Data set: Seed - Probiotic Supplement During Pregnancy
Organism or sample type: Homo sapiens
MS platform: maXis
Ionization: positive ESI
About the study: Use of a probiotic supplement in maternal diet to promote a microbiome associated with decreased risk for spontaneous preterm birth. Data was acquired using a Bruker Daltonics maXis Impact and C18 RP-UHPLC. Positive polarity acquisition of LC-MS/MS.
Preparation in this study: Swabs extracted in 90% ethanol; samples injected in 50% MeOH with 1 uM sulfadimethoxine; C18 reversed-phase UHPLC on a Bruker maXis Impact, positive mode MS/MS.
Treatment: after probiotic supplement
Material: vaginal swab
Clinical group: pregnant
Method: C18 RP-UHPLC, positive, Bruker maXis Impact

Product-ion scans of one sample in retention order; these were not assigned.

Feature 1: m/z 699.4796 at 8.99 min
175.1299  0.02
184.0715  0.02
380.2471  0.04
380.7407  0.03
409.2622  0.03
438.2908  0.03
438.7946  0.03
447.2858  0.02
495.8200  0.02
496.3344  0.03
505.3409  0.02
697.4836  0.02
699.4770  1.00

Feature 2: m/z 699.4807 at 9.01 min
117.0900  0.04
380.2470  0.04
389.2566  0.02
409.7679  0.02
429.7844  0.02
438.2934  0.02
447.2953  0.02
467.3175  0.02
496.3416  0.02
583.3936  0.03
699.4763  1.00

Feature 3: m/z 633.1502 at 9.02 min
266.9976  0.01
281.0522  0.01
285.0056  0.01
355.0700  0.02
356.0735  0.01
357.0695  0.02
373.1023  0.01
630.9409  0.01
633.1512  1.00

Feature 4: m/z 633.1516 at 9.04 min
73.0463  0.01
151.0380  0.01
184.8876  0.01
207.0311  0.01
223.0658  0.03
225.0613  0.02
268.9953  0.01
283.0460  0.02
285.0093  0.01
299.0658  0.01
301.0594  0.01
355.0741  0.02
356.0779  0.01
357.0674  0.05
358.0656  0.01
430.0875  0.01
633.1501  1.00

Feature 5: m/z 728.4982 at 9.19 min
132.9837  0.02
707.1624  0.02
724.8199  0.03
725.1611  0.05
725.4957  0.26
725.8296  0.32
726.1674  0.24
726.5016  0.08
726.8375  0.05
728.5009  1.00

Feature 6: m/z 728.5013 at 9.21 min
337.1042  0.02
725.1639  0.03
725.4977  0.27
725.8319  0.31
726.1688  0.17
726.4988  0.12
726.8420  0.05
728.4991  1.00

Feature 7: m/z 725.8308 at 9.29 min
337.1091  0.05
667.3282  0.05
723.3970  0.09
725.8298  1.00

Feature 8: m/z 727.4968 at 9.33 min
725.1631  0.09
725.4946  0.85
725.8307  1.00
727.4887  0.13

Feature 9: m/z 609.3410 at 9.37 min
607.3267  0.35
609.3383  1.00

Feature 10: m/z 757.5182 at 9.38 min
184.0745  0.04
284.8193  0.03
755.5782  0.02
757.5206  1.00

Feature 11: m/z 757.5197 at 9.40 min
184.0714  0.03
365.1388  0.01
757.5204  1.00

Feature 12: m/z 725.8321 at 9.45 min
284.8177  0.01
725.8306  1.00

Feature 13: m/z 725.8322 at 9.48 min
80.9465  0.01
117.0885  0.01
342.7721  0.01
409.7736  0.01
686.9437  0.01
706.1709  0.01
725.8304  1.00

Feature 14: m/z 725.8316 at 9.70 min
249.0621  0.01
409.2671  0.01
467.3060  0.01
496.3355  0.01
554.3640  0.01
563.3863  0.01
583.3971  0.01
722.1461  0.01
722.4683  0.01
725.8313  1.00

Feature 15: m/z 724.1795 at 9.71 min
117.0878  0.91
389.2511  0.91
409.2623  0.80
438.2885  1.00
467.3095  0.92
685.4306  0.77
708.6478  0.72

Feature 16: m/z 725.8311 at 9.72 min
337.1107  0.01
505.3208  0.01
725.8321  1.00

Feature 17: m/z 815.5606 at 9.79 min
285.8141  0.03
815.5624  1.00

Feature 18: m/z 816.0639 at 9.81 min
216.9234  0.01
282.8266  0.02
814.5515  0.06
816.0641  1.00

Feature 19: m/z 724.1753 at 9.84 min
117.0896  0.86
186.1212  1.00
261.1322  0.82
284.8171  0.78
380.7515  0.99
409.7691  0.80
447.2935  0.73
448.3112  0.74
467.3075  0.94
468.3035  0.83

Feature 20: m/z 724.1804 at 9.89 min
175.1331  0.53
380.2436  0.45
409.2625  0.53
438.2885  0.64
447.2907  0.52
505.3369  0.55
722.5569  1.00

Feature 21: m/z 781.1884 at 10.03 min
223.0624  0.02
225.0616  0.02
281.0476  0.02
283.0480  0.02
301.0696  0.02
341.0197  0.03
342.0143  0.02
355.0696  0.05
356.0704  0.03
357.0666  0.06
359.0664  0.02
371.1026  0.02
373.0956  0.02
431.0895  0.02
725.4973  0.03
725.8373  0.03
726.1644  0.03
781.1888  1.00

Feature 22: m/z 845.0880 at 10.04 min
337.1070  0.01
841.5812  0.03
841.9177  0.07
842.2407  0.06
842.5940  0.02
842.9305  0.04
843.5737  0.11
845.0839  1.00

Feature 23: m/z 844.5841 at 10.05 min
144.1465  0.01
337.1006  0.02
563.3707  0.01
841.5928  0.02
841.9149  0.04
842.2408  0.03
842.5918  0.01
842.9141  0.01
844.5827  1.00

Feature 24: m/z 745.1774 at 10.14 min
337.0970  0.03
725.5038  0.04
726.1655  0.02
737.5009  0.03
745.1767  1.00

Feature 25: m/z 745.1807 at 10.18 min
175.0682  0.02
186.1219  0.02
190.9048  0.04
326.9648  0.02
743.5636  0.02
745.1806  1.00

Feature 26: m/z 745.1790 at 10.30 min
115.9622  0.01
215.8914  0.01
351.2246  0.01
496.3324  0.01
737.5087  0.01
745.1789  1.00

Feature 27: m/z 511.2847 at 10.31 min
142.9376  1.00
190.8726  0.07
318.7933  0.16
336.8079  0.09
363.7928  0.08
382.8141  0.05
408.7856  0.18
426.8014  0.06
453.7745  0.05

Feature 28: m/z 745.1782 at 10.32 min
117.9579  0.01
175.1347  0.01
190.9000  0.02
299.0659  0.01
380.2472  0.01
447.2986  0.02
503.3234  0.01
743.5945  0.01
745.1785  1.00

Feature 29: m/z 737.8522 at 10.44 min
186.1240  0.25
351.2249  0.29
380.2461  0.56
380.7437  0.27
389.2532  0.33
409.2675  0.45
438.2871  1.00
438.7882  0.47
447.2941  0.36
467.3055  0.72
467.8135  0.32
496.3298  0.61
505.3365  0.21
525.3510  0.48
525.8499  0.30
554.3777  0.41
554.8693  0.26
583.3935  0.24

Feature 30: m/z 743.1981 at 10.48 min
117.0899  0.58
117.9593  0.43
232.1133  1.00
262.1300  0.43
389.2548  0.46
496.8232  0.51
505.3282  0.62
525.3543  0.58
681.5005  0.46
700.6846  0.39
737.5086  0.54

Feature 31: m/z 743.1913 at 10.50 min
117.0912  0.32
155.0784  1.00
175.1321  0.34
262.1322  0.38
281.0508  0.46
290.1496  0.34
380.2459  0.51
409.2703  0.32
438.2887  0.30
447.2879  0.34
467.8130  0.35
496.3323  0.46
525.3533  0.30
554.3695  0.35
597.3195  0.31
679.4567  0.36
739.8495  0.31
740.5400  0.40

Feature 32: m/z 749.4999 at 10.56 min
87.0439  0.05
115.9667  0.06
190.9007  0.08
247.0545  0.04
447.2960  0.04
621.4123  0.04
745.1796  0.08
745.5127  0.21
745.8470  1.00
746.1829  0.60
746.5145  0.24
746.8424  0.07
749.5004  0.04

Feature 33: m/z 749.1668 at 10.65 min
87.0429  0.03
99.0798  0.04
108.0851  0.03
115.9648  0.03
117.0925  0.03
247.0501  0.03
621.4202  0.03
737.4987  0.03
745.1783  0.22
745.4359  0.03
745.5125  1.00
745.8467  0.98
746.1817  0.36
746.5148  0.17
746.8399  0.08

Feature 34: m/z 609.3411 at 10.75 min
115.0725  0.04
115.9626  0.06
117.0893  0.07
175.1313  0.06
283.2746  0.04
355.0664  0.07
607.3271  0.36
609.3380  1.00

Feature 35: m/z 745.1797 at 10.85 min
108.0857  0.04
115.9639  0.05
117.0907  0.12
117.9568  0.04
175.1327  0.10
233.1096  0.03
299.0615  0.03
389.2498  0.04
563.3743  0.03
679.4601  0.04
737.4979  0.04
745.1797  1.00

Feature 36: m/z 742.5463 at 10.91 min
108.0861  0.46
175.1338  1.00
281.0499  0.41
341.0187  0.48
409.2784  0.41

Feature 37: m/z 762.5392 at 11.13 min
117.9591  0.41
232.1176  0.55
244.1707  0.47
331.2115  0.44
380.2428  0.78
389.2486  0.46
409.2697  1.00
438.2850  0.90
447.2888  0.67
641.4282  0.41
749.3678  0.42

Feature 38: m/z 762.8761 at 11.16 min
157.1220  0.71
175.1281  0.60
380.7507  0.60
389.2504  0.44
409.2668  0.83
409.7655  0.56
438.3004  0.79
467.3115  1.00
496.3290  0.53
496.8309  0.43
505.3317  0.62
545.3892  0.45
583.9028  0.46
612.9211  0.46
679.4536  0.61
737.5014  0.69
759.2183  0.44
759.5370  0.84

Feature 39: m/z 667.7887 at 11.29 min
666.7842  0.07
667.1207  0.07
667.4547  0.93
667.6834  0.01
667.7895  1.00
668.1224  0.60

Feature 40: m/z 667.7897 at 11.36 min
115.9619  0.01
559.5291  0.01
667.7886  1.00

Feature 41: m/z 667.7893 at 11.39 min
117.9568  0.01
118.9644  0.01
337.1050  0.01
389.2654  0.01
496.2726  0.01
559.5124  0.01
667.7892  1.00

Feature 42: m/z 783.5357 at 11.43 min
764.1902  0.17
764.5244  0.20
764.8634  0.11
765.1940  0.06
765.5298  0.05
781.1881  0.08
783.5392  1.00

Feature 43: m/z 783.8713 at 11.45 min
184.8864  0.03
764.1888  0.14
764.5228  0.17
764.8592  0.10
765.1787  0.03
781.1894  0.05
782.1959  0.05
783.8719  1.00

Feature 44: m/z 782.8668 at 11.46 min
129.9866  0.09
764.1838  0.43
764.5273  0.68
764.8615  0.32
765.1973  0.13
781.1829  0.14
782.8661  1.00

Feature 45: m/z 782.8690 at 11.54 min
216.9269  0.15
764.1830  0.24
764.5245  0.63
764.8629  0.43
765.1981  0.24
781.1558  0.16
781.1978  0.33
782.8660  1.00

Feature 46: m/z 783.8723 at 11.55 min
226.9491  0.02
764.1960  0.02
764.5144  0.04
764.8652  0.03
765.1962  0.01
781.1837  0.02
782.1988  0.02
783.8727  1.00

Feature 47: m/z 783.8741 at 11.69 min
158.9635  0.01
226.9503  0.02
265.9634  0.01
496.3305  0.01
764.1879  0.01
764.5257  0.01
779.2993  0.01
781.1917  0.01
782.1952  0.01
783.8727  1.00

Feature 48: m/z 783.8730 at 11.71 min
90.9780  0.01
226.9520  0.02
467.3086  0.01
687.1468  0.01
764.8661  0.01
765.1926  0.01
781.1918  0.01
782.1848  0.01
783.8726  1.00

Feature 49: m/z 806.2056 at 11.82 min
164.9263  0.05
226.9488  0.26
265.9610  0.06
687.4666  0.05
783.5392  0.83
783.8749  1.00
784.2034  0.61
784.5417  0.59
784.8748  0.25
802.1976  0.09
802.5161  0.05
802.5555  0.09
802.8899  0.12
803.2219  0.13
803.5632  0.11

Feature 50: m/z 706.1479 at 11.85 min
129.9865  0.10
158.9603  0.08
197.9726  0.05
226.9518  0.30
365.1313  0.17
686.7928  0.16
687.1329  0.15
687.4875  0.07
706.1487  1.00

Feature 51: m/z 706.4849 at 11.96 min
90.9767  0.04
129.9899  0.03
158.9639  0.05
216.9219  0.04
226.9500  0.03
365.1315  0.05
706.4833  1.00
